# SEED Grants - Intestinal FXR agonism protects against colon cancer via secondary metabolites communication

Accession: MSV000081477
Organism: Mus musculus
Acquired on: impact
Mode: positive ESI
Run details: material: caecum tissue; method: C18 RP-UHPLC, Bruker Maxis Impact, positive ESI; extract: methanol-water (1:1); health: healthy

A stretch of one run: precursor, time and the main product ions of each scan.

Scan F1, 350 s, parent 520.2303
[161.1329,0.02]
[181.0918,0.02]
[183.1012,0.03]
[196.1126,0.15]
[197.1175,1.00]
[198.1216,0.16]
[447.2350,0.01]
[518.3539,0.02]
[520.2301,0.03]

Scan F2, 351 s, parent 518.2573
[182.0971,0.02]
[183.1046,0.02]
[196.1124,0.30]
[197.1180,1.00]
[198.1208,0.17]
[199.1266,0.02]
[211.1334,0.02]
[426.2664,0.01]
[516.3283,0.02]

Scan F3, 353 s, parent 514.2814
[87.0831,0.02]
[138.1133,0.01]
[173.1019,0.02]
[196.1102,0.07]
[197.1178,0.15]
[210.1273,0.24]
[211.1340,1.00]
[212.1391,0.15]
[225.1064,0.02]
[232.1736,0.01]
[278.1079,0.01]
[383.9417,0.02]
[511.3128,0.04]
[512.3220,0.02]

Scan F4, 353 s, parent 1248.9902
[136.0737,0.08]
[159.0983,0.09]
[187.1075,1.00]
[188.1096,0.09]
[209.0933,0.14]
[228.1362,0.07]
[298.1383,0.10]
[316.1465,0.12]
[387.1775,0.10]
[414.1944,0.08]
[468.2078,0.07]
[485.2404,0.06]
[703.3441,0.07]
[1143.9541,0.06]

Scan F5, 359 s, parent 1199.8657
[413.2658,0.09]
[414.2701,0.02]
[415.2816,1.00]
[416.2851,0.24]
[417.2871,0.03]
[433.2923,0.25]
[434.2958,0.06]
[807.5732,0.19]
[808.5761,0.09]
[809.5790,0.03]

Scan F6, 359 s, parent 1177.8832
[195.1373,0.01]
[339.2685,0.06]
[340.2712,0.02]
[357.2786,1.00]
[358.2819,0.25]
[359.2853,0.03]
[373.2740,0.01]
[375.2888,0.15]
[376.2919,0.03]
[393.3002,0.02]
[767.5817,0.02]
[785.5910,0.10]
[786.5937,0.05]
[787.5978,0.01]

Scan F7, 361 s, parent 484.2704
[196.1115,0.15]
[197.1179,0.96]
[198.1210,0.14]
[210.1273,0.11]
[211.1335,1.00]
[212.1374,0.19]
[213.1411,0.02]
[359.1752,0.01]
[466.2617,0.02]
[469.2461,0.07]
[470.2487,0.02]
[484.2695,0.93]

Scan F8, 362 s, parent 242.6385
[147.0424,0.02]
[155.0824,0.01]
[162.0546,0.02]
[163.0623,0.05]
[181.0881,0.02]
[182.0955,0.05]
[183.1011,0.02]
[195.1041,0.02]
[196.1113,0.22]
[197.1178,1.00]
[198.1214,0.16]
[210.1293,0.01]
[211.1335,0.09]
[212.1418,0.03]

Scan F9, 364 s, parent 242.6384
[147.0428,0.02]
[162.0533,0.02]
[163.0621,0.04]
[166.0766,0.02]
[181.0872,0.03]
[182.0952,0.05]
[183.1030,0.03]
[195.1021,0.01]
[196.1121,0.22]
[197.1179,1.00]
[198.1207,0.15]
[210.1273,0.03]
[211.1317,0.06]
[212.1402,0.03]

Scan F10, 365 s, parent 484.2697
[196.1117,0.27]
[197.1177,1.00]
[198.1212,0.13]
[210.1273,0.23]
[211.1336,0.86]
[212.1375,0.14]
[213.1417,0.01]
[466.2592,0.02]
[468.2374,0.01]
[469.2455,0.05]
[470.2485,0.01]
[484.2694,0.54]

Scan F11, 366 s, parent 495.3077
[84.0835,0.03]
[121.1220,0.02]
[149.0981,0.03]
[184.0733,0.05]
[193.0896,0.03]
[197.1186,0.05]
[198.1220,0.03]
[209.1175,0.02]
[223.1304,0.03]
[227.1802,0.03]
[256.1329,0.02]
[400.3055,0.02]
[492.3371,0.03]
[495.3058,1.00]

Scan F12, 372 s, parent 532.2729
[196.1110,0.24]
[197.1185,0.21]
[210.1268,0.32]
[210.2131,0.03]
[211.1341,1.00]
[212.1381,0.10]
[313.1694,0.04]
[398.2672,0.03]
[440.2772,0.08]
[441.2781,0.03]
[484.2801,0.04]
[529.3807,0.14]
[530.3684,0.07]
[532.2653,0.05]

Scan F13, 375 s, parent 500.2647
[146.0599,0.08]
[178.0880,0.06]
[185.1189,0.02]
[190.0836,0.01]
[197.1178,0.01]
[198.0874,0.06]
[211.1351,0.02]
[212.1063,0.24]
[213.1131,1.00]
[214.1152,0.13]
[256.1332,0.04]
[288.1588,0.17]
[289.1630,0.03]
[500.2654,0.01]

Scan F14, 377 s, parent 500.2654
[146.0587,0.10]
[169.0882,0.03]
[178.0858,0.06]
[185.1196,0.03]
[191.0935,0.03]
[197.0824,0.03]
[197.1205,0.02]
[198.0910,0.07]
[212.1078,0.18]
[213.1129,1.00]
[214.1159,0.16]
[256.1323,0.02]
[288.1607,0.16]
[289.1667,0.02]

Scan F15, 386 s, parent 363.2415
[100.1098,0.08]
[159.0731,0.06]
[167.0203,0.06]
[196.1096,0.20]
[197.1184,0.92]
[198.1250,0.09]
[199.1254,0.06]
[203.0992,0.09]
[211.1341,1.00]
[212.1366,0.19]
[233.1193,0.06]
[234.9020,0.05]
[246.1329,0.06]
[265.1316,0.06]

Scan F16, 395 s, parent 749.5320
[293.2087,1.00]
[294.2115,0.19]
[411.3269,0.01]
[479.3122,0.20]
[480.3164,0.05]

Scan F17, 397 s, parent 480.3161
[158.0595,0.01]
[161.1369,0.01]
[165.0932,0.02]
[181.0886,0.02]
[182.0967,0.04]
[183.1032,0.02]
[189.1263,0.02]
[196.1118,0.54]
[197.1180,1.00]
[198.1277,0.02]
[210.1256,0.01]
[211.1355,0.02]
[465.3453,0.01]
[480.3145,0.12]

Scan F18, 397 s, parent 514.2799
[146.0598,0.04]
[178.0836,0.02]
[211.0997,0.08]
[212.1050,0.27]
[213.1107,0.04]
[225.1130,0.01]
[226.1229,0.22]
[227.1287,1.00]
[228.1327,0.14]
[229.1333,0.02]
[256.1330,0.02]
[288.1585,0.12]
[289.1637,0.02]
[514.2786,0.21]

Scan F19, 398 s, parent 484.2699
[182.0949,0.01]
[183.1023,0.03]
[196.1116,0.15]
[197.1180,1.00]
[198.1213,0.14]
[211.1334,0.01]

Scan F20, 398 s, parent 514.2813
[146.0594,0.02]
[178.0847,0.02]
[183.1033,0.02]
[211.0991,0.04]
[212.1048,0.25]
[213.1080,0.04]
[226.1220,0.17]
[227.1287,1.00]
[228.1316,0.14]
[256.1342,0.01]
[288.1616,0.11]
[514.2801,0.20]

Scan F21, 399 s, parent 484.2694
[182.0951,0.02]
[183.1025,0.03]
[196.1117,0.21]
[197.1179,1.00]
[198.1212,0.13]
[211.1337,0.01]

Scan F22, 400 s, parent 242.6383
[131.0488,0.05]
[146.0595,0.08]
[155.0838,0.06]
[166.0754,0.10]
[167.0727,0.04]
[169.0851,0.05]
[181.0854,0.08]
[182.0965,0.38]
[183.1023,1.00]
[184.1085,0.16]
[188.0685,0.06]
[196.1110,0.13]
[197.1174,0.74]
[198.1238,0.11]

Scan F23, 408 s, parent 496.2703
[109.0648,0.02]
[196.1107,0.06]
[197.1181,0.41]
[198.1208,0.03]
[210.1272,0.08]
[211.1334,1.00]
[212.1354,0.12]
[225.1481,0.02]
[276.1741,0.02]
[277.1819,0.02]
[480.2385,0.02]
[496.2692,0.23]

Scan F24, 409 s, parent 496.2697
[109.0626,0.02]
[196.1140,0.06]
[197.1177,0.46]
[198.1201,0.05]
[210.1286,0.10]
[211.1332,1.00]
[212.1373,0.13]
[213.1399,0.02]
[225.1473,0.02]
[242.1117,0.02]
[276.1772,0.02]
[277.1777,0.02]
[481.2422,0.02]
[496.2691,0.20]

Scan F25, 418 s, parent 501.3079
[182.0937,0.02]
[183.1068,0.02]
[196.1120,0.17]
[197.1176,0.90]
[198.1206,0.15]
[210.1277,0.16]
[211.1337,1.00]
[212.1369,0.16]
[312.1208,0.02]
[337.2690,0.02]
[499.2949,0.02]
[499.3253,0.03]
[499.3764,0.02]
[501.3051,0.17]

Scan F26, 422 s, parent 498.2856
[196.1119,0.10]
[197.1179,0.49]
[198.1217,0.08]
[210.1276,0.14]
[211.1335,1.00]
[212.1376,0.16]
[213.1411,0.01]
[483.2599,0.02]
[498.2852,0.30]

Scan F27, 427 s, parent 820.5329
[210.1267,0.03]
[211.1332,0.08]
[212.1378,0.02]
[323.2552,0.02]
[498.2852,0.03]
[499.2873,0.01]
[519.2615,0.28]
[520.2670,1.00]
[521.2704,0.31]
[522.2731,0.05]

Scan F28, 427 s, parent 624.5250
[323.2555,0.41]
[324.2588,0.09]
[331.9526,0.02]
[393.9703,0.04]
[413.9783,0.02]
[415.9705,0.01]
[455.9882,0.03]
[475.9923,0.03]
[477.9891,0.06]
[540.0083,0.14]
[541.0062,0.02]
[558.0165,0.04]
[622.0289,1.00]

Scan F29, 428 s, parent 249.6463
[107.0712,0.07]
[135.9704,0.06]
[146.0563,0.11]
[147.0924,0.07]
[152.0248,0.07]
[162.0503,0.10]
[168.0001,0.06]
[172.1091,0.06]
[181.0933,0.11]
[196.1121,0.67]
[197.1182,1.00]
[198.1244,0.07]
[200.0668,0.06]
[211.1386,0.08]

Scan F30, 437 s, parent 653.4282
[215.0562,0.45]
[217.0515,0.16]
[271.0831,0.21]
[284.0901,0.16]
[289.0956,0.34]
[370.1890,0.23]
[371.1894,1.00]
[372.1920,0.37]
[373.1883,0.65]
[374.1925,0.18]
[375.1837,0.20]
[391.1983,0.40]
[393.1953,0.22]
[653.4267,0.31]
